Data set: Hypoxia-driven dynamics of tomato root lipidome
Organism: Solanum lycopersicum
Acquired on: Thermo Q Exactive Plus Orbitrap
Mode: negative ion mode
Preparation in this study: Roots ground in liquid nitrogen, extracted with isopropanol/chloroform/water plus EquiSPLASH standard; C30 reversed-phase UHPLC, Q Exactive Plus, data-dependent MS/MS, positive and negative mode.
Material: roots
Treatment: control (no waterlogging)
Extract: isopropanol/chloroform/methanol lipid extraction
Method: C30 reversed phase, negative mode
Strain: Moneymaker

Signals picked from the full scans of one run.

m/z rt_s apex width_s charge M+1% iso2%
858.4680 727 2.4e5 16 1 62 -
179.0277 727 2.1e5 56 - - -
748.5142 727 1.8e5 16 1 46 43
158.9813 727 1.8e5 22 - - -
889.6285 727 1.5e5 15 1 86 28
159.0401 727 1.4e5 35 - - -
870.5257 727 1.2e5 16 - - -
144.9587 727 9.7e4 32 - - -
815.4612 727 9.5e4 16 1 43 -
294.1795 727 8.2e4 32 - - -
383.2594 729 2.4e5 61 1 32 -
871.5515 729 1.4e5 14 - - -
653.5003 729 1.3e5 10 1 47 -
112.9804 729 1.0e5 26 - - -
134.9265 729 9.7e4 32 - - -
327.0547 730 7.3e5 58 1 19 -
339.0381 730 1.9e5 35 - - -
115.9150 730 1.5e5 24 - - -
187.8880 730 9.6e4 35 - - -
117.9178 732 6.8e5 24 - - -
114.9327 732 6.5e5 24 - - -
485.0417 732 4.2e5 29 1 30 13
134.9206 732 2.6e5 19 - - -
116.9234 732 1.1e5 19 - - -
160.9901 732 1.1e5 22 - - -
439.0517 734 8.6e5 19 1 20 8
101.9323 734 8.2e5 32 - - -
160.9174 734 2.5e5 30 - - -
117.9238 734 2.5e5 30 - - -
173.9254 734 1.5e5 34 - - -
190.8876 734 1.2e5 45 - - -
156.8939 734 1.2e5 18 - - -
100.9245 735 5.5e5 32 - - -
724.4928 735 3.5e5 10 1 41 13
128.9273 735 2.1e5 26 - - -
101.9227 735 1.6e5 34 - - -
112.9884 735 1.5e5 30 - - -
112.9447 735 1.4e5 16 - - -
194.0816 735 1.3e5 120 - - -
131.9144 737 2.9e5 34 1 13 -
256.9063 737 2.0e5 13 1 30 -
115.9237 737 1.6e5 27 - - -
115.9160 737 1.4e5 14 - - -
101.9400 737 1.4e5 19 - - -
115.8782 737 1.4e5 21 - - -
119.9230 737 1.0e5 27 - - -
160.9345 737 9.8e4 13 - - -
144.8648 737 8.1e4 19 - - -
259.9007 738 4.4e5 14 1 7 -
130.9277 738 3.9e5 16 - - -
201.8584 738 2.2e5 13 - - -
647.3890 738 2.2e5 19 1 49 -
136.8904 738 2.1e5 14 - - -
795.5273 738 1.9e5 13 - - -
342.8550 738 1.4e5 13 - - -
158.9824 738 1.3e5 13 - - -
213.9102 738 1.3e5 18 - - -
260.8990 738 1.2e5 14 - - -
341.8573 738 1.1e5 16 - - -
728.4800 738 1.1e5 14 1 48 -
198.8637 738 1.1e5 18 - - -
200.8509 738 1.0e5 11 - - -
796.5138 738 1.0e5 13 1 81 -
693.3947 738 9.7e4 14 1 57 -
643.1790 738 9.3e4 16 1 62 -
614.5004 738 9.1e4 14 - - -
159.8929 738 9.1e4 34 - - -
417.8760 738 9.0e4 10 - - -
160.8916 738 8.5e4 27 - - -
671.3720 738 8.3e4 14 - - -
210.9159 738 8.3e4 18 - - -
142.9278 740 7.1e5 19 - - -
113.9876 740 4.9e5 35 - - -
557.3783 740 4.2e5 19 1 32 -
199.8504 740 3.6e5 13 - - -
303.8985 740 3.3e5 13 1 23 -
102.9305 740 1.9e5 34 - - -
226.9781 740 1.5e5 11 - - -
218.8775 740 1.3e5 35 - - -
157.9000 740 1.2e5 14 - - -
333.8561 740 1.2e5 14 - - -
717.3620 740 1.2e5 14 1 41 -
334.8549 740 1.1e5 13 - - -
115.9230 740 1.1e5 34 - - -
221.8784 740 1.1e5 44 - - -
330.8569 740 1.1e5 13 - - -
770.4987 740 1.1e5 8 1 60 -
754.5396 740 1.0e5 8 1 40 -
603.3839 740 9.2e4 18 - - -
115.9405 740 9.0e4 24 - - -
116.9682 740 8.7e4 32 - - -
779.4982 740 8.3e4 10 1 57 -
611.4252 740 7.9e4 27 1 49 -
189.9204 742 6.2e5 32 - - -
134.8934 742 5.9e5 16 - - -
145.9301 742 5.0e5 27 - - -
115.9153 742 1.7e5 24 - - -
336.8557 742 1.4e5 14 - - -
673.4045 742 1.1e5 15 1 37 -
144.9163 742 1.0e5 24 - - -
335.8563 742 9.5e4 16 - - -
817.5146 743 4.7e5 14 1 57 19
219.8782 743 2.0e5 46 - - -
750.5074 743 1.8e5 16 1 45 -
112.9802 743 1.7e5 20 - - -
115.8796 743 1.2e5 22 - - -
115.9607 743 1.2e5 19 - - -
112.9459 743 1.2e5 16 - - -
693.4729 743 9.5e4 10 1 51 -
112.9810 745 1.5e5 10 - - -
743.4872 745 1.3e5 15 1 38 -
705.4720 745 8.1e4 15 - - -
790.5513 749 2.4e5 15 1 18 -
975.4904 750 8.0e4 18 1 72 -
766.5393 751 1.0e5 12 - - -
547.3367 754 1.1e5 18 - - -
830.5731 757 1.3e5 15 - - -
754.5031 757 1.3e5 9 1 41 -
803.5547 758 2.1e5 17 1 25 -
766.5377 758 1.0e5 12 1 70 -
113.9249 759 2.7e5 9 - - -
719.4877 761 1.5e5 8 1 32 -
113.9248 762 3.2e5 6 - - -
661.4413 763 2.8e5 10 1 47 11
537.4314 763 2.4e5 9 1 42 -
947.5938 763 9.1e4 7 1 61 -
742.5480 765 7.0e5 8 1 41 12
985.6108 765 5.6e5 10 1 59 24
791.5306 765 1.2e5 9 1 47 -
959.5951 766 8.2e5 10 1 56 18
557.3783 766 2.3e5 13 1 38 -
765.5165 766 1.1e5 8 - - -
112.9875 766 8.6e4 18 - - -
784.5138 768 4.5e5 9 1 41 12
585.4314 768 2.3e5 13 1 40 -
112.9800 768 9.3e4 9 - - -
112.9450 770 1.0e5 19 - - -
581.5152 770 8.3e4 13 - - -
758.4984 771 3.2e5 10 1 41 13
439.0518 771 2.9e5 11 1 23 8
130.9278 771 1.9e5 18 - - -
726.5513 771 1.5e5 13 1 39 -
485.0417 771 1.1e5 16 - - -
112.9802 771 1.0e5 20 - - -
597.4102 771 9.4e4 16 1 35 -
146.9266 771 7.9e4 13 - - -
859.5347 773 5.3e5 13 1 52 16
118.9229 773 3.2e5 15 - - -
840.5457 773 3.0e5 11 1 47 12
189.9204 773 2.9e5 16 - - -
100.9245 773 2.3e5 13 - - -
814.5609 773 2.3e5 10 1 44 -
767.5322 773 2.2e5 11 1 46 -
695.4664 773 1.4e5 17 1 56 -
112.9810 773 1.1e5 15 - - -
158.9814 773 8.3e4 11 - - -
886.5359 774 4.3e5 11 1 51 16
131.9145 774 1.4e5 20 - - -
571.3941 776 4.0e5 8 1 36 -
162.0243 776 2.3e5 11 - - -
179.0277 776 2.2e5 18 - - -
339.0383 776 1.5e5 14 1 20 -
617.3998 776 9.1e4 8 1 37 -
775.5913 776 8.3e4 10 1 55 -
212.9104 778 6.7e5 19 - - -
200.8583 778 6.1e5 9 - - -
259.9008 778 2.5e5 9 - - -
178.0437 778 2.5e5 16 - - -
163.0323 778 2.0e5 71 - - -
643.1783 778 1.6e5 7 1 30 -
256.9065 778 1.1e5 9 - - -
201.8584 778 1.1e5 8 - - -
336.8557 778 8.6e4 8 - - -
342.8553 778 8.3e4 15 - - -
239.0595 779 1.7e5 9 - - -
212.8492 779 8.4e4 8 - - -
845.4286 781 6.5e5 10 1 58 19
136.8905 781 4.2e5 10 - - -
313.0787 781 2.6e5 19 1 19 -
165.0399 781 1.7e5 8 - - -
424.9844 781 1.6e5 9 1 20 -
135.8936 781 1.5e5 10 - - -
838.4342 783 1.3e5 16 1 47 29
842.4286 784 2.7e5 8 1 74 18
830.5704 786 9.2e4 21 - - -
471.3417 788 4.7e5 12 1 30 -
561.5233 788 9.0e4 8 1 32 -
517.3469 788 8.8e4 11 1 39 -
887.4390 790 1.1e5 18 1 67 -
760.5575 791 1.3e5 9 1 63 -
852.5760 792 1.0e5 14 1 54 -
598.5059 794 3.0e5 12 1 37 -
599.4256 794 1.3e5 14 - - -
739.4539 797 9.9e4 15 - - -
740.4579 797 9.9e4 10 - - -
756.5189 799 4.2e5 12 1 52 11
753.5426 799 2.5e5 11 1 53 -
112.9802 799 1.1e5 10 - - -
664.4777 799 9.2e4 11 1 49 -
596.4900 800 3.0e5 15 1 43 -
